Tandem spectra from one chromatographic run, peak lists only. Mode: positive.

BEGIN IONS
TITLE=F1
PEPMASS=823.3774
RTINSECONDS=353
120.0792 93
129.1029 108
132.0775 97
136.0810 128
146.0322 104
174.8327 102
185.1257 93
217.0678 104
251.2025 97
309.6747 102
339.2881 138
357.2044 99
360.6995 110
394.3212 113
409.1754 100
437.1083 91
437.1911 999
438.1973 264
457.1705 93
500.2715 93
532.2739 97
534.8959 125
536.2991 113
552.3365 130
616.7882 104
707.3734 95
709.0239 95
766.5745 134
END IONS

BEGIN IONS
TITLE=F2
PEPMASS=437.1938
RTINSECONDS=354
109.0982 62
110.0872 67
115.0703 51
120.0815 65
125.0979 74
136.0849 53
147.0478 76
184.0698 55
194.9076 51
202.1053 51
256.2866 54
260.1261 51
264.0039 53
266.2793 147
273.1548 51
284.2912 103
299.1969 54
303.1183 255
304.1238 64
323.1501 54
333.1391 51
336.9889 56
365.1532 51
371.1683 51
390.3406 57
409.0945 53
421.2987 54
437.1949 999
END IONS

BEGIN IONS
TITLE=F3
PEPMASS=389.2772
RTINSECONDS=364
125.1325 164
129.1019 146
149.0217 179
159.0499 175
169.0875 141
215.1448 166
241.1087 139
245.1109 999
246.1227 133
254.2504 150
268.2192 133
293.2332 144
295.9765 139
308.7448 130
308.8984 183
309.2409 159
320.3259 153
321.3334 170
324.7574 195
325.7780 159
340.7446 285
345.0056 157
347.1912 141
363.2900 128
373.2389 128
379.3633 214
380.7654 146
381.1651 137
END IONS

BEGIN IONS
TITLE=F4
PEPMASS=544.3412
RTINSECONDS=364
97.0647 34
98.9837 35
104.1060 85
105.1155 30
111.1151 27
121.0614 32
132.1025 26
146.9802 168
166.0652 36
171.1147 28
184.0723 999
185.0771 61
197.9861 31
207.9973 155
283.2838 28
335.2173 28
337.2640 36
338.2702 53
339.2913 48
340.2932 28
386.2623 29
437.1994 26
440.0013 32
483.2415 41
484.2513 36
485.2610 61
488.2416 27
544.3337 35
END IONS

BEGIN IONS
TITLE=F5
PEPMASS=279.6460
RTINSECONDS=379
96.0919 93
102.9240 127
104.1096 242
112.9902 186
123.0842 87
124.9989 250
130.0249 87
135.1177 87
139.0388 102
148.0303 107
149.0215 102
149.1296 202
166.0597 106
167.0337 98
175.1478 137
180.9577 276
181.0272 215
184.0714 999
190.0509 93
192.9568 245
196.0860 96
198.9651 122
210.9639 150
228.9773 106
240.0966 547
242.0593 107
254.9895 109
258.0432 88
END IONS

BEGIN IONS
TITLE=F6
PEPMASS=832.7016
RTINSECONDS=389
111.1006 52
136.0780 78
184.0726 999
185.0724 165
215.1218 53
229.1489 50
290.1747 49
321.1985 57
340.2741 48
376.2103 60
407.1911 65
421.3479 46
485.2513 50
496.3536 70
497.3329 54
505.3491 50
510.3307 60
518.3166 158
520.3335 49
534.2876 58
558.2581 47
569.4548 53
588.3130 52
633.2985 50
667.3005 58
684.0942 57
732.1781 46
777.5929 47
END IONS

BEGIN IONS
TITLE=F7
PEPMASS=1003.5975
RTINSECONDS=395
104.1118 147
184.0737 402
282.7490 159
317.1354 123
339.2892 116
365.1375 135
365.2518 125
367.2491 125
442.2645 121
462.2951 166
471.3348 121
480.3040 538
481.3104 225
482.3184 130
484.3798 121
496.3361 166
497.3379 144
522.3557 999
523.2000 159
523.3526 163
524.3705 192
544.3393 249
545.3369 133
565.4386 133
659.3132 128
661.2849 154
831.0017 123
897.9347 123
END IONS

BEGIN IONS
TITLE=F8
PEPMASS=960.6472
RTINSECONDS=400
86.0973 98
104.1090 197
184.0732 271
204.0825 93
216.0614 83
219.1374 81
242.1563 79
265.1645 160
269.2002 86
309.2480 93
332.8196 79
339.2842 81
341.3048 109
420.2829 91
431.2758 79
438.2977 111
440.3100 97
476.8359 83
481.3164 83
482.3211 158
505.3350 100
522.3556 999
523.3565 686
523.4432 83
524.2781 81
525.2935 95
544.3386 171
597.2612 102
END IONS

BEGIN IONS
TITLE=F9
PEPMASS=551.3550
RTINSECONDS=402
104.1076 249
110.0741 114
112.1211 112
155.0085 151
173.0182 119
184.0719 999
185.0772 181
186.0734 100
187.0835 109
225.0563 100
227.1188 134
242.2812 148
243.2897 95
293.2060 97
303.0116 100
314.1790 93
321.2379 102
365.1353 105
365.3049 205
367.3143 112
433.4747 161
476.2629 93
493.2260 110
504.3789 112
509.2704 107
530.3627 98
549.3612 97
551.3579 327
END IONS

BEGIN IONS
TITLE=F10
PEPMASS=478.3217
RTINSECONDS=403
97.1067 86
104.1084 508
109.1024 132
118.0880 94
121.0987 91
123.1152 104
124.9983 172
125.1260 108
155.0106 92
165.1023 94
181.0245 88
184.0748 288
185.0745 92
240.0962 180
265.1000 88
265.2532 86
270.1635 92
281.1569 88
308.2911 148
321.2732 118
339.2886 739
340.2901 140
341.3054 295
390.8553 123
458.3319 120
463.2906 102
464.2152 104
478.3203 999
END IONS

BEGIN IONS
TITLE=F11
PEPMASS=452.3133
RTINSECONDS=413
98.9935 123
105.0687 151
113.0027 203
119.0880 128
121.0911 137
124.9393 125
137.0605 156
139.0950 144
155.0088 137
171.0709 139
175.1457 135
180.9625 123
181.0963 139
186.0058 135
222.2087 128
229.0705 149
235.0633 135
253.0919 125
255.9652 123
256.1561 144
257.2102 161
279.9681 137
280.2967 999
281.2989 255
298.3064 272
299.3103 125
301.1324 120
335.1161 130
END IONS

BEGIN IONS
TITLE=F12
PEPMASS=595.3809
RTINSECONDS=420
119.0859 58
133.0869 57
139.0693 58
164.9210 71
177.0912 85
184.0679 98
251.2106 53
258.2794 49
265.2716 58
281.2369 49
301.0876 57
301.1411 326
302.1381 137
304.1724 66
317.1123 139
317.2054 114
319.1200 50
319.2231 650
320.2272 183
321.1841 50
321.2338 67
331.1682 53
373.1318 53
394.0846 54
405.7080 59
520.2670 52
578.7471 61
595.3775 999
END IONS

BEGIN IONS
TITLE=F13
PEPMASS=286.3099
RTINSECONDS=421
95.0911 58
97.0981 63
107.0895 63
109.1025 55
119.0881 58
121.1031 106
122.9939 58
131.0903 66
133.1031 50
135.0827 51
136.9313 56
137.1328 74
140.0134 97
141.1234 58
148.1201 56
155.0509 54
171.0138 54
171.0814 58
180.0840 76
183.1003 64
194.9993 50
197.0338 50
198.1628 54
205.0467 51
228.0639 66
248.8188 50
284.2756 51
284.3305 999
END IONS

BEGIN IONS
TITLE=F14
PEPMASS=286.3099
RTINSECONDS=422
97.1047 103
111.1174 79
113.0577 70
123.1130 62
135.1080 66
136.9303 84
139.0084 85
161.0408 66
168.0811 77
170.9150 60
170.9955 68
173.0317 56
174.0819 92
180.0798 150
183.0706 57
184.2128 76
187.1164 58
187.1518 54
191.0416 94
192.9643 60
194.0926 107
198.1123 62
233.1169 70
242.0576 66
257.1434 64
269.1581 58
283.1370 69
284.3293 999
END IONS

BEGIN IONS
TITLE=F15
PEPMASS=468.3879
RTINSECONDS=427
98.0976 60
111.1194 56
123.0666 67
129.1356 41
133.0864 267
136.0153 74
139.1490 46
142.0268 73
155.0086 139
173.1259 47
177.1143 104
179.1541 52
195.1241 52
203.1721 45
258.2763 43
264.2687 43
293.7172 47
294.3134 999
295.3182 246
296.3155 91
312.3222 265
313.3199 86
326.3419 42
332.1601 43
347.1212 44
379.8238 43
392.2870 72
466.3191 81
END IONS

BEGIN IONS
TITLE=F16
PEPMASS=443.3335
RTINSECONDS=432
120.0880 126
139.1091 108
151.0838 112
154.9394 99
161.0660 112
162.9459 106
168.8629 112
173.1304 161
181.0241 119
188.0639 119
194.1147 146
227.1760 102
245.0700 102
250.2505 115
266.1465 102
281.0769 102
296.2936 185
313.2112 102
344.2753 99
364.9671 121
368.9389 117
382.2646 101
401.1244 123
401.2693 121
405.3077 119
429.2063 102
441.3246 119
443.3356 999
END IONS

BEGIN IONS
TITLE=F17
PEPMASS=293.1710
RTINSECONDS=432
95.0853 38
97.9934 38
99.0453 39
102.9261 40
103.0543 79
106.9949 38
107.0866 45
109.0985 35
117.9981 55
118.0423 79
127.1241 37
133.0650 447
134.0674 122
134.0951 35
135.9273 47
146.0420 42
150.9471 40
159.9780 37
161.0592 999
162.0617 190
163.0633 38
172.0683 40
179.0682 48
210.9669 47
226.1765 36
230.8794 41
253.2186 53
279.1507 46
END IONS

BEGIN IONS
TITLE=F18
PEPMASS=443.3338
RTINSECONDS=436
97.9914 81
118.9189 73
129.1367 73
132.1004 78
135.1173 75
143.0783 90
161.9629 83
171.0995 76
174.0452 101
177.1559 76
184.0698 75
189.0029 80
189.1587 80
198.9694 83
210.9206 111
242.0050 70
242.0700 109
250.2003 114
259.0244 78
261.0761 72
264.2689 81
297.7100 81
299.1042 92
333.1827 81
339.2224 76
352.9157 78
399.3189 73
443.3344 999
END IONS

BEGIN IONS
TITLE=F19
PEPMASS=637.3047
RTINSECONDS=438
94.0723 123
184.0721 93
190.1606 105
201.1258 103
215.0500 108
241.0873 142
271.3213 123
311.2686 108
337.0174 103
343.2211 132
345.1536 95
346.2514 91
349.1796 213
349.2534 100
350.1797 138
392.7872 128
393.0988 179
413.1169 113
449.1573 128
478.3263 165
495.2378 127
504.3381 89
525.1837 122
581.2368 999
582.2465 203
616.5218 100
635.4309 138
637.3069 177
END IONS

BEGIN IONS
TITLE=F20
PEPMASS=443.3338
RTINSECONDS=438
109.1045 138
111.1131 117
131.0833 121
133.1007 119
137.0931 121
144.1001 113
149.0189 132
152.1510 134
154.9418 134
157.0995 121
161.0573 147
187.1193 124
209.1315 126
224.0974 132
249.1730 136
258.0463 153
261.1466 115
264.2660 260
295.9563 121
298.2589 147
309.1643 136
310.2698 113
311.1879 126
323.2036 107
376.1714 107
387.1931 121
415.1721 151
443.3338 999
END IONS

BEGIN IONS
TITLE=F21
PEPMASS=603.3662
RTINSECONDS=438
110.1076 116
133.0835 121
167.1042 92
184.0698 240
209.0769 101
258.2762 92
267.1495 85
277.2208 96
280.1544 99
284.0073 99
292.1045 98
297.2366 94
299.1591 126
311.2488 87
312.2493 119
313.1761 999
313.2181 123
314.1773 126
315.1902 135
325.2153 98
331.1881 101
333.2443 117
335.2406 112
349.1872 130
377.0317 92
450.2940 107
470.2350 107
583.3856 87
END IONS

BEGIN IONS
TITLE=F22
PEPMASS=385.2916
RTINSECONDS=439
95.0891 92
125.0023 98
134.1048 85
135.0803 99
141.0525 95
149.0238 78
149.0942 87
163.1515 96
176.1073 95
183.0571 84
184.0698 82
188.9947 101
218.1059 93
223.0927 79
230.1580 95
239.0576 92
253.0160 84
268.3010 102
272.0521 95
297.1408 79
298.3105 84
324.3220 183
325.3347 88
326.3348 85
330.3873 102
335.2104 96
338.3402 87
385.2900 999
END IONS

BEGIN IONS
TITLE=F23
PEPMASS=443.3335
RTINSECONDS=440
84.9650 85
107.0853 116
121.0987 73
124.9971 96
136.9303 90
143.9236 122
190.1250 77
207.1756 75
211.0563 85
215.1421 96
218.9817 80
223.0571 79
231.2359 89
239.1621 73
258.0431 89
258.2795 88
260.1774 106
261.1255 93
264.2644 132
278.0522 88
293.2370 98
307.2205 89
309.2867 100
326.1983 99
397.1687 76
441.2995 77
441.3413 98
443.3327 999
END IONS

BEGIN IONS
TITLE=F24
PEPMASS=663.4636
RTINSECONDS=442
132.1003 92
135.1195 66
156.1342 68
184.0709 81
240.0882 65
265.1549 65
267.2729 87
273.0923 74
283.2690 130
288.1124 66
299.2592 65
306.1760 66
337.1055 92
343.3094 76
350.1815 134
356.2132 66
363.3547 66
365.1302 77
371.2524 80
372.1858 70
373.1853 75
378.3219 69
391.2993 66
414.3096 79
446.2701 70
505.3575 73
660.3088 73
663.4655 999
END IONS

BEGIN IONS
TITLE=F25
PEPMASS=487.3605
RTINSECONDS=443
95.0871 83
97.0256 83
109.0318 121
147.1150 89
149.1281 89
161.0634 93
163.1463 73
176.9920 77
177.9972 73
179.0748 109
183.0624 81
196.1445 96
211.0620 73
215.1362 94
217.1908 75
223.0513 126
226.1762 83
231.1028 83
239.2512 78
254.2126 86
307.2378 99
311.3000 83
312.0686 80
314.1862 91
333.2587 78
390.2226 88
435.2566 81
487.3590 999
END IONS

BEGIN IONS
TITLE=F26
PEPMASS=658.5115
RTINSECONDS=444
104.0504 172
133.0862 999
134.0864 135
175.0957 182
177.1103 773
178.1120 143
179.1317 143
180.0732 132
184.0833 145
204.0827 143
221.1321 267
252.0683 132
265.1653 172
268.1349 139
307.0394 139
323.1833 202
349.1817 221
351.1775 139
370.1388 156
371.2243 200
394.2977 143
415.2572 163
428.8316 176
459.2777 621
460.2888 332
503.3221 141
581.2319 156
582.2603 180
END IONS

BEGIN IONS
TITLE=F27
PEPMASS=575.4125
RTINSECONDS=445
104.1051 32
125.0018 35
129.0588 36
148.0498 35
161.0586 55
172.1072 33
177.1163 42
179.0705 77
184.0737 121
207.1096 40
271.7536 36
284.3308 48
285.3362 62
286.3103 140
287.3121 50
288.3221 56
292.2131 35
293.2096 33
297.1852 37
301.1429 37
321.2368 32
324.1727 33
373.2391 44
436.3272 32
444.8267 33
487.2145 34
514.2986 32
575.4127 999
END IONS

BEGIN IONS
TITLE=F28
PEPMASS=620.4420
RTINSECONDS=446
117.0726 190
129.1017 146
146.0947 158
161.0581 141
184.0679 168
264.2640 173
266.0620 151
276.8700 188
287.3099 148
289.2112 161
291.2284 146
298.3446 141
321.2363 314
322.2679 158
327.1431 141
329.1489 161
330.2033 136
331.2286 163
337.2004 210
349.1722 151
373.2286 158
402.1719 146
419.8064 153
457.2087 156
502.3366 141
540.0200 203
616.6844 139
620.4456 999
END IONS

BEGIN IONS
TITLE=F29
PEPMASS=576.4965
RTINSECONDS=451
119.0749 98
133.0662 98
161.0582 353
162.0634 126
166.0921 106
179.0696 579
180.0772 116
184.0683 287
209.1831 80
220.9805 89
267.2273 98
277.2107 86
286.3093 999
287.3116 95
291.2069 103
312.1774 85
313.1757 111
321.2410 205
337.2063 86
359.1494 85
372.2527 109
372.6939 93
398.7785 96
405.0913 86
419.3055 95
426.3156 92
428.8189 82
478.3299 123
END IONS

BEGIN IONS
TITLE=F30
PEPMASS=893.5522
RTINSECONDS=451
184.0724 46
186.0708 20
230.1849 23
275.2845 21
313.1762 999
314.1775 257
315.1803 44
316.1024 22
317.3902 22
326.1945 23
331.1899 101
332.1901 59
337.2697 20
366.2136 21
397.1446 21
407.1465 20
439.3053 27
490.0796 20
502.3366 22
504.3301 22
586.5537 22
603.0126 22
614.5043 22
630.5592 20
631.5430 22
640.2755 21
668.4659 22
725.5492 21
END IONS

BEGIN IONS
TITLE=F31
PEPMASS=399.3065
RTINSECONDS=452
124.1184 41
124.9993 62
149.1329 39
153.0482 41
162.0664 44
163.0139 39
180.9544 43
184.0711 142
204.9923 42
208.0404 43
215.0953 46
217.0179 42
221.1342 52
224.9789 40
239.9896 43
264.2713 71
295.2076 56
311.2935 86
312.2943 48
315.2335 45
319.1892 46
320.2048 46
331.2132 42
335.2031 46
337.2033 137
338.2011 50
339.2170 43
399.3073 999
END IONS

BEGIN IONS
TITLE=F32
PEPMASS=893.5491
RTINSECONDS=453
97.0725 24
133.0891 23
234.0311 23
263.2323 26
276.7839 19
279.1635 18
289.9542 20
290.0930 25
310.0175 19
313.0666 19
313.1761 999
314.1790 377
315.1781 20
331.1889 211
332.1868 41
365.2137 20
442.1055 20
477.3265 25
486.2937 18
491.1627 19
505.2278 22
523.3270 22
526.1640 24
599.4543 25
603.3718 24
629.5461 30
695.5062 19
890.5571 21
END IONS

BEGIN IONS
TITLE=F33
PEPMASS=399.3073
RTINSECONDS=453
98.0995 31
104.1091 27
124.9977 41
129.1265 25
155.0382 24
157.1069 28
163.1513 28
184.0713 120
198.9691 24
203.1747 27
213.1231 25
218.1057 23
224.2341 26
239.1004 27
255.8918 23
264.2691 28
311.2928 45
312.2862 43
313.2037 25
319.1938 76
331.2148 23
335.2538 26
337.2028 61
337.2615 32
339.2267 53
355.2107 25
359.2924 27
399.3068 999
END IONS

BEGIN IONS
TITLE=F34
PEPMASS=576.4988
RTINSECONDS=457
133.0685 71
155.0061 51
161.0595 532
162.0617 87
179.0691 777
180.0720 104
184.0728 110
185.0662 55
243.1194 52
243.1442 54
249.1164 52
282.2711 56
284.3306 65
285.2166 85
286.3089 999
287.3087 292
288.2001 53
291.1996 104
301.1392 53
307.0775 53
311.2404 54
337.1931 87
359.0401 57
371.2332 63
377.2670 71
426.8330 63
443.0047 60
502.3455 58
END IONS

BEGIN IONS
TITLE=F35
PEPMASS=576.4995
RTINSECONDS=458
77.9273 72
146.9875 63
161.0605 393
162.0610 64
164.9797 67
179.0699 685
184.0749 101
184.1690 68
185.0799 82
228.9442 70
260.1999 64
261.1596 87
264.2619 66
268.2912 80
286.3088 999
287.3123 388
288.3112 65
298.3345 63
305.1752 65
310.0774 65
321.2483 63
323.2252 66
371.7507 66
375.2121 73
393.2642 64
415.1276 64
428.3014 63
478.3368 97
END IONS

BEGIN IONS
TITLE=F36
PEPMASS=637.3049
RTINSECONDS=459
106.0879 80
161.0591 76
166.0896 82
177.0952 74
184.0739 69
185.0771 74
189.1696 73
278.0422 80
313.1724 68
338.4209 76
345.2016 69
345.2381 83
347.1898 111
347.2550 124
349.2537 76
353.2405 86
369.2252 68
372.7593 73
376.2986 72
389.1631 77
393.0862 155
395.0875 68
413.0523 82
431.1110 72
525.1750 192
581.2434 999
582.2498 301
637.3126 135
END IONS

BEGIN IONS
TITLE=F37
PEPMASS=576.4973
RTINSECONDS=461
97.0255 61
134.0885 64
144.0672 74
161.0575 739
162.0613 162
162.9431 66
179.0680 627
180.0673 118
184.0732 162
185.0783 88
192.1172 74
218.0939 82
235.1545 69
251.0937 65
258.0396 80
286.3087 999
287.3121 377
289.2056 68
289.2245 77
291.1892 58
315.1240 61
421.0778 74
426.3236 70
428.3105 81
435.3143 72
444.8221 62
464.4159 58
465.2173 61
END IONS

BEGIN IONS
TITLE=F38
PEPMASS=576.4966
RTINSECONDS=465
119.0857 53
153.0619 54
161.0583 590
162.0612 67
179.0694 559
184.0707 178
213.1608 52
252.1533 58
253.0379 59
256.1463 54
261.0276 52
268.3042 99
286.3087 999
287.1978 52
287.3122 207
288.1662 58
289.2219 61
290.2622 53
291.1960 123
294.2179 62
331.1931 61
335.2470 152
337.6750 60
370.2149 68
395.3717 73
409.8100 60
474.2608 55
478.3335 99
END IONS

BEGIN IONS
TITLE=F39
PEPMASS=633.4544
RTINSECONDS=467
133.0871 75
165.0843 65
166.0921 72
169.1186 71
179.0723 69
184.0707 124
231.0151 70
256.2037 87
260.1324 66
265.1452 79
265.2715 69
267.2274 77
286.3105 102
319.1900 96
326.2915 84
339.2331 69
343.1989 95
345.2472 70
347.2544 69
367.3177 72
373.2430 66
381.7787 72
393.0847 172
430.2569 71
478.3185 85
581.2404 465
582.3487 76
633.4544 999
END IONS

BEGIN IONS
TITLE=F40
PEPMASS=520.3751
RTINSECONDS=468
98.9836 112
104.1113 145
135.0780 120
145.0993 110
155.0083 131
161.0540 181
164.9209 118
166.0896 175
167.0415 158
179.0705 258
184.0712 135
200.1459 120
208.0033 156
209.2034 131
229.0946 129
231.1210 118
237.1489 125
257.0668 118
337.2042 137
348.3615 999
349.3700 278
350.3732 114
366.3731 420
373.7617 185
395.2851 118
446.3309 285
474.2959 150
478.3151 133
END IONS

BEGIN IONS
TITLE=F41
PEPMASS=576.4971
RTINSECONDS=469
120.9718 53
121.0615 47
133.0640 48
133.1030 56
134.0150 46
149.1330 53
161.0585 481
179.0692 640
180.0747 57
182.0928 45
184.0703 88
184.1156 75
189.0903 48
253.0381 49
269.9085 52
286.3092 999
287.1550 48
287.2350 45
287.3103 242
288.3156 73
289.1729 56
291.1956 52
292.1952 52
305.2514 47
346.7694 75
385.2826 56
435.3354 50
444.3322 48
END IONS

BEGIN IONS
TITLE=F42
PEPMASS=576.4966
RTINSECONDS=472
144.0665 73
153.0593 53
161.0588 713
161.0853 66
162.0594 85
163.1258 49
172.1174 60
179.0687 632
184.0728 166
237.1094 63
264.2673 60
265.0088 65
278.1644 56
278.1909 50
285.1161 52
286.3079 999
287.1646 65
287.1952 77
287.2361 81
287.3126 292
291.1978 93
313.1718 55
327.0311 78
339.2362 54
341.2456 49
354.2606 52
395.3381 57
399.2386 55
END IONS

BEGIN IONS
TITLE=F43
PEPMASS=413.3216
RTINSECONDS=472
121.1050 159
124.0378 145
124.0917 110
145.0679 185
159.1214 110
161.0631 126
163.0141 105
167.1388 119
174.9376 105
184.0690 454
189.1091 133
190.9560 124
196.1135 152
210.9634 145
217.0235 145
217.1260 152
240.0232 138
244.0622 168
255.1480 131
264.2666 307
272.1662 136
321.2297 122
354.3578 110
357.2233 168
362.2560 122
395.3594 129
411.3644 143
413.3237 999
END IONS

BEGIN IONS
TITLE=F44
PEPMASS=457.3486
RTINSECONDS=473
98.9735 28
106.9843 30
116.1110 28
147.1149 25
156.1351 36
161.0619 25
161.0883 25
169.0925 27
174.1484 177
175.1532 36
177.1266 28
178.9967 24
180.9541 25
184.0716 24
217.0138 41
235.0280 67
271.0463 37
311.2960 27
314.6968 33
325.3036 41
326.3065 38
337.1996 30
339.3020 28
378.9440 30
413.0925 28
434.1160 25
455.2960 25
457.3488 999
END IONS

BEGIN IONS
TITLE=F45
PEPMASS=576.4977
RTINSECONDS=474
109.1043 44
111.0941 47
127.1485 51
161.0587 304
162.0627 68
179.0687 572
180.0702 68
184.0714 420
190.1247 45
238.9313 44
241.1210 56
245.0852 52
268.3016 70
285.0498 51
286.3084 999
287.0738 55
287.1968 70
287.3151 197
290.6958 44
307.2166 63
313.1804 55
314.1754 44
319.1920 44
325.2005 45
355.1931 44
426.8203 44
428.8228 44
504.3369 44
END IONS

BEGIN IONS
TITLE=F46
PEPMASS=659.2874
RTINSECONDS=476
130.0906 140
133.0891 155
161.0608 147
166.0844 189
184.0693 241
186.0710 142
217.0121 137
239.2327 147
279.1968 199
313.1755 191
313.1884 182
321.2017 145
323.1847 155
325.1864 157
349.1945 140
351.1474 135
364.2494 165
367.2757 160
394.2776 147
415.1729 142
418.0039 155
471.2354 223
478.3371 169
482.3517 155
501.3212 137
528.3140 165
657.4069 155
659.2861 999
END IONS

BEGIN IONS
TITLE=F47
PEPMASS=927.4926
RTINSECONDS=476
133.0670 124
161.0599 430
179.0686 999
180.0717 103
184.0711 107
204.0837 227
285.2077 89
290.1066 86
291.1937 208
293.1915 73
294.0918 82
329.2065 78
337.2670 118
338.2777 161
339.2852 112
348.6931 85
366.1429 104
367.1461 114
581.2507 107
585.5142 76
616.5955 79
637.3048 388
638.3065 185
639.3162 104
660.2831 77
753.5782 84
923.0102 207
923.9945 94
END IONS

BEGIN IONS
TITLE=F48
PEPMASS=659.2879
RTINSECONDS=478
101.0671 126
144.0668 98
161.0562 109
171.0605 122
184.0697 195
184.2128 124
189.1587 115
204.0874 128
209.1315 130
239.0791 126
263.2390 98
267.1195 237
273.2206 101
286.3061 235
299.2539 141
321.1983 100
327.2943 105
364.2629 120
367.1881 158
369.2404 105
371.7775 118
373.2865 111
395.7754 126
415.1708 101
478.3155 160
545.3650 98
583.2369 113
659.2858 999
END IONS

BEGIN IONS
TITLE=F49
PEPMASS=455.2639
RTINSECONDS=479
120.1011 605
149.0311 634
155.0186 624
161.0569 605
162.0658 557
167.0389 605
169.0247 845
169.0895 634
235.0265 615
267.2795 567
271.0536 538
306.1309 615
313.1408 720
313.1760 557
313.2041 797
340.2886 538
352.3508 615
358.2761 605
361.3493 596
375.1813 682
395.0821 615
413.0891 999
413.2754 615
431.1028 538
435.3302 577
435.8169 624
453.3322 720
453.4169 538
END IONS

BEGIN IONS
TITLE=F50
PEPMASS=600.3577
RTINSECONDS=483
179.0704 17
307.2218 10
309.2109 12
313.1766 999
314.1781 104
331.1863 105
332.1906 21
END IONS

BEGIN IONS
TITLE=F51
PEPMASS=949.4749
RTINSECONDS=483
115.1158 109
161.0584 105
175.1536 64
204.0874 120
206.8952 59
288.2205 77
296.2573 81
337.2079 64
344.1941 90
361.1981 81
369.2061 63
383.2446 62
434.6970 73
496.3533 64
498.3571 76
504.3215 87
595.2860 66
631.7731 63
659.1908 64
659.2846 999
659.7881 70
660.2889 355
660.3754 76
661.3118 60
677.3229 133
678.2725 97
700.3099 77
808.6167 66
END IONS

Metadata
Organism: Homo sapiens
Instrument: maXis
Treatment: uncultured sputum
Material: cystic fibrosis sputum
Clinical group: cystic fibrosis
Project: WinCF pH Experiment Dec 2015
Keywords: Cystic Fibrosis
